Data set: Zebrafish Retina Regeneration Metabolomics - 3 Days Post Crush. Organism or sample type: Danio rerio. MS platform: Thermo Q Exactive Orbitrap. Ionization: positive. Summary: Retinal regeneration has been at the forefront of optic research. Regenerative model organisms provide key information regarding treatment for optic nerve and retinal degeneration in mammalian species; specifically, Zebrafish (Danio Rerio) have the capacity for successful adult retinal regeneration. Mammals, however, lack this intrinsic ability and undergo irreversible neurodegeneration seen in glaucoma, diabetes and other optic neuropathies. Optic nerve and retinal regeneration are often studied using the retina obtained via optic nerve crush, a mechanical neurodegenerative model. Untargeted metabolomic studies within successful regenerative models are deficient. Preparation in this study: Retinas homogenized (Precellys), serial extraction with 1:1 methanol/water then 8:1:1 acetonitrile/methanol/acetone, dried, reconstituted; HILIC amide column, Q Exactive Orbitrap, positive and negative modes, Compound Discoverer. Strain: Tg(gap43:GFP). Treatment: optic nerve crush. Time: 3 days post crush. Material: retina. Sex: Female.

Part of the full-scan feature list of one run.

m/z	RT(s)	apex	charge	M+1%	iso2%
190.033	291	4.1e5	-	-	-
178.072	291	3.2e5	-	-	-
318.950	291	2.4e5	-	-	-
148.988	291	2.2e5	-	-	-
151.084	292	1.5e5	-	-	-
454.061	293	3.2e5	-	-	-
549.166	293	3.0e5	-	-	-
164.128	294	1.4e6	1	7	-
259.186	294	1.3e6	-	-	-
135.030	294	4.9e5	-	-	-
115.123	294	4.4e5	-	-	-
145.170	294	3.7e5	-	-	-
281.098	294	1.7e5	-	-	-
527.184	295	1.9e6	1	23	-
182.129	295	9.5e5	1	11	-
295.165	295	4.0e5	-	-	-
412.193	295	3.4e5	-	-	-
212.139	295	3.0e5	-	-	-
259.201	295	1.9e5	-	-	-
288.180	295	1.7e5	-	-	-
152.052	295	1.4e5	-	-	-
285.096	296	2.0e6	1	10	7
153.054	296	1.9e6	1	5	-
74.097	296	1.2e6	1	5	-
342.152	296	7.6e5	1	15	-
328.136	296	5.7e5	1	11	-
111.092	296	3.4e5	-	-	-
117.139	296	3.1e5	-	-	-
154.061	296	2.6e5	-	-	-
71.024	296	2.1e5	-	-	-
193.143	296	1.9e5	-	-	-
110.035	296	1.6e5	-	-	-
174.124	297	1.5e6	1	10	-
152.060	297	5.7e5	-	-	-
433.247	297	4.3e5	-	-	-
246.108	297	3.7e5	-	-	-
87.092	297	2.6e5	-	-	-
89.108	297	2.2e5	-	-	-
152.061	297	2.0e5	-	-	-
474.255	297	1.9e5	-	-	-
277.111	297	1.7e5	-	-	-
509.246	298	2.2e5	-	-	-
263.139	298	1.8e5	-	-	-
226.155	299	3.1e6	1	12	-
253.128	299	7.1e5	1	14	-
244.083	299	5.9e5	-	-	-
268.104	299	4.7e5	1	9	-
270.154	299	3.9e5	-	-	-
209.092	299	2.7e5	-	-	-
111.117	299	2.2e5	-	-	-
302.207	299	1.8e5	-	-	-
150.077	299	1.7e5	-	-	-
182.067	299	1.6e5	-	-	-
276.180	300	2.3e6	1	15	-
605.146	300	3.9e5	1	23	-
346.233	300	3.6e5	-	-	-
444.618	300	3.2e5	2	45	-
364.190	300	2.4e5	-	-	-
611.154	300	2.3e5	-	-	-
268.140	300	1.9e5	-	-	-
152.118	301	3.1e6	1	8	-
257.074	301	6.1e5	-	-	-
151.096	301	2.8e5	-	-	-
366.187	301	2.8e5	-	-	-
273.048	301	2.4e5	-	-	-
457.130	301	2.4e5	-	-	-
307.078	301	1.7e5	-	-	-
328.062	301	1.4e5	-	-	-
114.066	302	2.3e6	-	-	-
122.097	302	1.2e6	-	-	-
225.134	302	7.5e5	-	-	-
203.102	302	6.5e5	-	-	-
174.039	302	5.7e5	-	-	-
132.105	302	5.3e5	-	-	-
133.099	302	3.4e5	-	-	-
313.121	302	1.9e5	-	-	-
132.106	302	1.9e5	-	-	-
240.109	303	1.9e6	1	9	-
559.162	303	1.2e6	1	22	-
262.091	303	4.6e5	-	-	-
269.088	303	4.4e5	-	-	-
122.071	303	3.8e5	-	-	-
116.046	303	2.3e5	-	-	-
150.077	303	2.1e5	-	-	-
191.129	303	2.1e5	-	-	-
258.108	303	2.0e5	-	-	-
126.066	303	2.0e5	-	-	-
166.072	303	1.9e5	-	-	-
248.160	303	1.8e5	-	-	-
346.222	303	1.7e5	-	-	-
190.012	303	1.6e5	-	-	-
291.070	303	1.6e5	-	-	-
216.054	303	1.6e5	-	-	-
438.188	303	1.5e5	-	-	-
182.104	303	1.4e5	-	-	-
176.066	303	1.4e5	-	-	-
385.183	304	1.7e6	1	16	-
295.122	304	1.1e6	-	-	-
172.144	304	8.5e5	-	-	-
116.071	304	5.2e5	-	-	-
88.076	304	5.2e5	-	-	-
174.058	304	4.7e5	-	-	-
134.081	304	2.6e5	-	-	-
200.085	304	2.1e5	-	-	-
299.146	305	3.2e6	1	12	-
150.112	305	2.5e6	1	7	-
230.125	305	2.3e6	1	10	-
91.114	305	2.3e6	-	-	-
210.062	305	1.5e6	1	9	-
194.067	305	8.4e5	1	6	-
529.151	305	5.9e5	1	23	-
146.980	305	5.1e5	-	-	-
161.128	305	4.5e5	-	-	-
255.085	305	4.4e5	-	-	-
153.041	305	3.9e5	-	-	-
285.083	305	3.5e5	-	-	-
125.986	305	2.7e5	-	-	-
338.040	305	2.7e5	-	-	-
249.127	305	2.0e5	-	-	-
103.956	305	1.9e5	-	-	-
237.075	305	1.9e5	-	-	-
551.133	305	1.8e5	-	-	-
267.155	305	1.8e5	-	-	-
137.118	306	2.2e6	-	-	-
167.081	306	2.0e6	1	8	-
144.982	306	1.1e6	-	-	-
131.118	306	7.9e5	-	-	-
298.052	306	6.9e5	-	-	-
277.067	306	3.6e5	-	-	-
198.062	306	3.4e5	-	-	-
121.966	306	1.7e5	-	-	-
266.095	307	2.5e6	1	11	-
228.145	307	1.3e6	1	10	-
184.144	307	8.1e5	-	-	-
155.118	307	3.8e5	-	-	-
307.065	307	2.8e5	-	-	-
199.063	307	2.7e5	-	-	-
215.093	307	2.6e5	-	-	-
170.081	307	1.7e5	-	-	-
273.171	307	1.6e5	-	-	-
176.164	308	2.8e6	1	8	-
136.115	308	5.2e5	-	-	-
200.128	308	2.5e5	-	-	-
188.128	308	2.3e5	-	-	-
204.159	308	2.3e5	-	-	-
136.105	308	2.1e5	-	-	-
183.079	308	1.5e5	-	-	-
391.203	309	2.5e6	1	10	-
74.087	309	2.4e6	-	-	-
279.127	309	8.0e5	-	-	-
345.144	309	3.7e5	-	-	-
281.149	309	3.1e5	-	-	-
306.111	309	3.1e5	-	-	-
133.099	309	2.7e5	-	-	-
158.063	309	2.6e5	-	-	-
133.061	309	2.6e5	-	-	-
275.088	309	1.9e5	-	-	-
87.727	309	1.9e5	-	-	-
115.076	309	1.6e5	-	-	-
76.095	309	1.4e5	-	-	-
212.078	311	2.8e6	-	-	-
450.298	311	1.5e6	-	-	-
167.067	311	1.2e6	-	-	-
180.051	311	7.3e5	-	-	-
234.059	311	7.0e5	-	-	-
276.134	311	5.1e5	-	-	-
121.096	311	5.1e5	-	-	-
189.049	311	3.6e5	-	-	-
132.099	311	3.5e5	-	-	-
291.047	311	2.5e5	-	-	-
77.039	311	2.4e5	-	-	-
328.093	311	2.2e5	-	-	-
262.166	311	2.1e5	-	-	-
329.156	311	2.1e5	-	-	-
146.118	311	2.0e5	-	-	-
202.033	311	2.0e5	-	-	-
69.071	311	2.0e5	-	-	-
180.102	311	1.9e5	-	-	-
120.112	311	1.8e5	-	-	-
87.729	311	1.7e5	-	-	-
449.294	311	1.6e5	-	-	-
501.239	311	1.5e5	-	-	-
359.189	312	5.1e5	-	-	-
313.183	312	5.1e5	-	-	-
114.055	312	4.1e5	-	-	-
216.099	312	4.1e5	-	-	-
354.210	312	3.3e5	-	-	-
172.097	312	3.0e5	-	-	-
602.377	312	2.5e5	-	-	-
179.148	312	2.5e5	-	-	-
323.146	312	2.4e5	-	-	-
306.144	312	1.8e5	-	-	-
183.062	312	1.7e5	-	-	-
386.106	312	1.7e5	-	-	-
459.242	312	1.7e5	-	-	-
251.000	312	1.4e5	-	-	-
334.176	313	2.6e6	1	20	-
138.128	313	1.1e6	-	-	-
136.115	313	1.0e6	-	-	-
156.077	313	9.2e5	-	-	-
